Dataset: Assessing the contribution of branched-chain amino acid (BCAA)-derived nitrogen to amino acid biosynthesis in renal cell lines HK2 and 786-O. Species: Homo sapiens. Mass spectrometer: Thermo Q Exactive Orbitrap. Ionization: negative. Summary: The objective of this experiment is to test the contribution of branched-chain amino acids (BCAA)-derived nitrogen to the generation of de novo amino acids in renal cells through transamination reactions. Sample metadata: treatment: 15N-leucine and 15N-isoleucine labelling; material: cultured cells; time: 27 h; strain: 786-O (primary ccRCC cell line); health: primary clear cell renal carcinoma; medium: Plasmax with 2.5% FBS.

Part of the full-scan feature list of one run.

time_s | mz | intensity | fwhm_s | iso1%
768 | 275.088 | 1.6e5 | 10 | -
768 | 286.968 | 5.9e4 | 11 | -
768 | 358.947 | 5.4e4 | 11 | -
769 | 179.884 | 2.3e5 | 55 | -
769 | 276.084 | 8.3e4 | 10 | -
769 | 574.795 | 7.4e4 | 13 | -
769 | 219.140 | 5.2e4 | 6 | -
770 | 336.886 | 2.3e5 | 64 | -
770 | 180.882 | 5.4e4 | 30 | -
770 | 450.827 | 5.4e4 | 30 | -
772 | 98.024 | 2.6e5 | 96 | -
772 | 125.900 | 2.0e5 | 13 | -
772 | 303.082 | 1.9e5 | 11 | -
773 | 116.928 | 3.8e5 | 11 | -
773 | 401.060 | 1.2e5 | 11 | -
773 | 296.819 | 6.9e4 | 23 | -
773 | 414.804 | 6.8e4 | 19 | -
773 | 96.957 | 5.9e4 | 9 | -
774 | 196.975 | 1.3e5 | 18 | -
774 | 478.827 | 6.7e4 | 24 | -
774 | 139.970 | 6.1e4 | 13 | -
774 | 304.079 | 6.0e4 | 9 | -
774 | 742.065 | 5.5e4 | 11 | -
775 | 96.979 | 1.3e5 | 25 | -
775 | 207.014 | 8.8e4 | 29 | -
775 | 674.779 | 6.2e4 | 25 | -
777 | 88.988 | 4.5e5 | 5 | -
777 | 456.845 | 1.3e5 | 34 | -
778 | 129.019 | 1.5e5 | 6 | -
778 | 576.804 | 1.0e5 | 28 | -
779 | 116.928 | 4.4e5 | 5 | -
779 | 125.899 | 1.8e5 | 19 | -
779 | 554.822 | 1.4e5 | 44 | -
779 | 289.067 | 1.0e5 | 9 | -
779 | 219.186 | 8.0e4 | 29 | -
779 | 179.019 | 5.6e4 | 11 | -
780 | 196.866 | 1.6e5 | 29 | -
780 | 433.030 | 1.2e5 | 18 | -
780 | 403.990 | 5.5e4 | 16 | -
782 | 88.988 | 5.9e5 | 8 | -
782 | 186.964 | 2.3e5 | 13 | -
782 | 153.981 | 1.7e5 | 11 | -
782 | 236.023 | 1.3e5 | 10 | -
782 | 183.991 | 7.8e4 | 11 | -
782 | 335.100 | 6.6e4 | 11 | -
782 | 338.065 | 5.4e4 | 8 | -
782 | 493.009 | 5.4e4 | 8 | -
782 | 598.784 | 5.3e4 | 19 | -
783 | 85.029 | 3.4e5 | 21 | -
783 | 402.994 | 2.9e5 | 24 | -
783 | 228.920 | 1.4e5 | 28 | -
783 | 358.868 | 9.7e4 | 83 | -
784 | 125.900 | 2.1e5 | 15 | -
784 | 282.961 | 1.2e5 | 26 | -
784 | 112.985 | 9.3e4 | 308 | -
784 | 96.984 | 8.0e4 | 6 | -
784 | 254.874 | 7.2e4 | 100 | -
784 | 158.009 | 6.0e4 | 45 | -
784 | 160.949 | 5.4e4 | 8 | -
785 | 744.082 | 2.2e5 | 10 | 44
785 | 480.981 | 8.8e4 | 21 | -
785 | 531.007 | 6.7e4 | 18 | -
787 | 371.537 | 3.8e5 | 13 | 38
787 | 288.351 | 1.7e5 | 24 | -
787 | 96.962 | 1.2e5 | 10 | -
787 | 96.951 | 7.6e4 | 9 | -
788 | 272.913 | 2.4e5 | 9 | -
788 | 196.932 | 2.4e5 | 9 | -
788 | 588.074 | 1.2e5 | 11 | -
788 | 314.895 | 8.6e4 | 10 | -
789 | 254.903 | 5.9e5 | 8 | -
789 | 282.952 | 4.5e5 | 9 | -
789 | 196.885 | 4.1e5 | 9 | -
789 | 252.914 | 2.5e5 | 10 | -
789 | 97.959 | 1.9e5 | 10 | -
789 | 216.909 | 1.5e5 | 9 | -
789 | 196.922 | 1.4e5 | 6 | -
789 | 350.890 | 1.1e5 | 11 | -
789 | 336.877 | 8.5e4 | 11 | -
789 | 236.892 | 7.9e4 | 9 | -
789 | 314.870 | 6.1e4 | 9 | -
790 | 111.008 | 7.2e5 | 5 | -
790 | 118.942 | 3.3e5 | 11 | -
790 | 216.918 | 2.2e5 | 11 | -
790 | 270.924 | 1.6e5 | 13 | -
790 | 332.880 | 9.8e4 | 9 | -
790 | 292.913 | 9.3e4 | 9 | -
790 | 330.891 | 8.1e4 | 13 | -
790 | 196.940 | 7.4e4 | 10 | -
790 | 238.900 | 6.0e4 | 18 | -
790 | 175.936 | 5.9e4 | 6 | -
790 | 433.531 | 5.9e4 | 15 | 83
792 | 85.029 | 5.5e5 | 13 | 6
792 | 264.942 | 4.6e5 | 8 | -
792 | 348.901 | 1.6e5 | 14 | -
792 | 611.143 | 1.5e5 | 13 | -
792 | 135.081 | 1.3e5 | 296 | -
792 | 284.910 | 1.1e5 | 25 | -
792 | 94.993 | 1.1e5 | 40 | -
792 | 176.926 | 9.7e4 | 9 | -
792 | 276.869 | 7.7e4 | 31 | -
792 | 152.917 | 6.9e4 | 11 | -
792 | 334.838 | 6.9e4 | 28 | -
792 | 216.011 | 5.7e4 | 18 | -
792 | 158.934 | 5.6e4 | 11 | -
793 | 266.899 | 2.1e5 | 9 | -
793 | 80.965 | 1.9e5 | 267 | -
793 | 367.017 | 1.7e5 | 10 | -
793 | 612.141 | 1.1e5 | 13 | -
793 | 184.976 | 7.2e4 | 9 | -
793 | 305.566 | 5.9e4 | 10 | -
794 | 84.009 | 6.5e5 | 8 | -
794 | 275.871 | 2.1e5 | 35 | -
794 | 96.977 | 1.9e5 | 25 | -
794 | 288.685 | 1.2e5 | 24 | -
794 | 264.951 | 1.0e5 | 9 | -
794 | 305.068 | 7.8e4 | 19 | -
794 | 149.060 | 7.1e4 | 68 | -
794 | 226.941 | 5.8e4 | 10 | -
795 | 352.849 | 4.0e5 | 31 | 22
795 | 209.029 | 1.4e5 | 39 | -
795 | 324.918 | 1.0e5 | 11 | -
795 | 261.072 | 9.5e4 | 10 | -
795 | 322.929 | 8.2e4 | 10 | -
795 | 159.066 | 6.5e4 | 34 | -
797 | 247.056 | 2.0e5 | 11 | -
797 | 244.951 | 1.7e5 | 10 | -
797 | 430.825 | 8.5e4 | 20 | -
797 | 93.019 | 5.9e4 | 45 | -
798 | 527.954 | 4.2e5 | 47 | -
798 | 88.988 | 3.6e5 | 13 | -
798 | 96.966 | 1.3e5 | 24 | -
798 | 248.053 | 7.4e4 | 10 | -
799 | 219.163 | 8.6e4 | 33 | -
799 | 309.101 | 5.5e4 | 18 | -
800 | 252.923 | 4.5e5 | 23 | -
800 | 170.996 | 4.1e5 | 44 | -
800 | 312.890 | 1.8e5 | 19 | -
800 | 330.901 | 1.8e5 | 20 | -
800 | 125.900 | 1.6e5 | 11 | -
800 | 274.056 | 1.1e5 | 11 | -
800 | 176.895 | 5.4e4 | 18 | -
800 | 219.141 | 5.2e4 | 28 | -
800 | 202.942 | 5.2e4 | 13 | -
802 | 76.970 | 1.7e5 | 11 | -
802 | 428.836 | 6.6e4 | 20 | -
803 | 263.474 | 1.6e5 | 43 | 53
803 | 335.100 | 6.7e4 | 13 | -
803 | 351.859 | 6.6e4 | 66 | -
803 | 249.024 | 5.6e4 | 9 | -
804 | 528.953 | 2.0e5 | 43 | -
806 | 96.977 | 2.2e5 | 15 | -
806 | 99.925 | 9.5e4 | 39 | -
806 | 195.991 | 7.2e4 | 18 | -
806 | 390.867 | 7.1e4 | 19 | -
806 | 262.952 | 6.7e4 | 13 | -
806 | 157.050 | 5.6e4 | 108 | -
807 | 103.999 | 5.9e5 | 71 | -
807 | 189.040 | 3.9e5 | 10 | 8
807 | 95.980 | 3.0e5 | 87 | -
807 | 340.929 | 7.2e4 | 14 | -
807 | 348.911 | 6.0e4 | 16 | -
808 | 254.881 | 2.4e5 | 67 | -
808 | 98.967 | 1.2e5 | 309 | -
808 | 402.010 | 8.2e4 | 35 | -
808 | 290.967 | 7.0e4 | 9 | -
808 | 140.071 | 5.2e4 | 61 | -
809 | 85.029 | 2.0e5 | 5 | -
809 | 529.954 | 1.2e5 | 40 | -
809 | 262.056 | 8.8e4 | 9 | -
809 | 209.008 | 6.9e4 | 19 | -
809 | 157.013 | 5.4e4 | 13 | -
811 | 80.916 | 1.8e5 | 20 | -
811 | 294.867 | 7.9e4 | 24 | -
812 | 175.024 | 2.7e5 | 13 | -
812 | 232.045 | 5.7e4 | 16 | -
813 | 191.012 | 2.6e5 | 10 | -
813 | 478.828 | 6.6e4 | 16 | -
814 | 87.008 | 1.8e5 | 6 | -
814 | 76.970 | 1.8e5 | 8 | -
814 | 205.034 | 1.6e5 | 15 | -
816 | 98.024 | 2.5e5 | 23 | -
816 | 78.919 | 1.6e5 | 28 | -
816 | 604.068 | 1.4e5 | 11 | 32
817 | 138.019 | 6.1e5 | 13 | -
817 | 294.992 | 1.3e5 | 21 | -
817 | 396.815 | 5.6e4 | 24 | -
818 | 147.029 | 2.2e5 | 49 | -
818 | 112.012 | 1.0e5 | 18 | -
818 | 190.995 | 6.5e4 | 11 | -
819 | 252.883 | 2.4e5 | 57 | -
819 | 170.942 | 2.4e5 | 11 | -
819 | 191.012 | 2.1e5 | 9 | -
819 | 87.008 | 1.8e5 | 26 | -
819 | 76.970 | 1.8e5 | 10 | -
821 | 125.900 | 1.8e5 | 16 | -
821 | 78.919 | 1.8e5 | 6 | -
821 | 180.841 | 5.6e4 | 15 | -
821 | 188.092 | 5.5e4 | 227 | -
822 | 94.993 | 1.9e5 | 30 | -
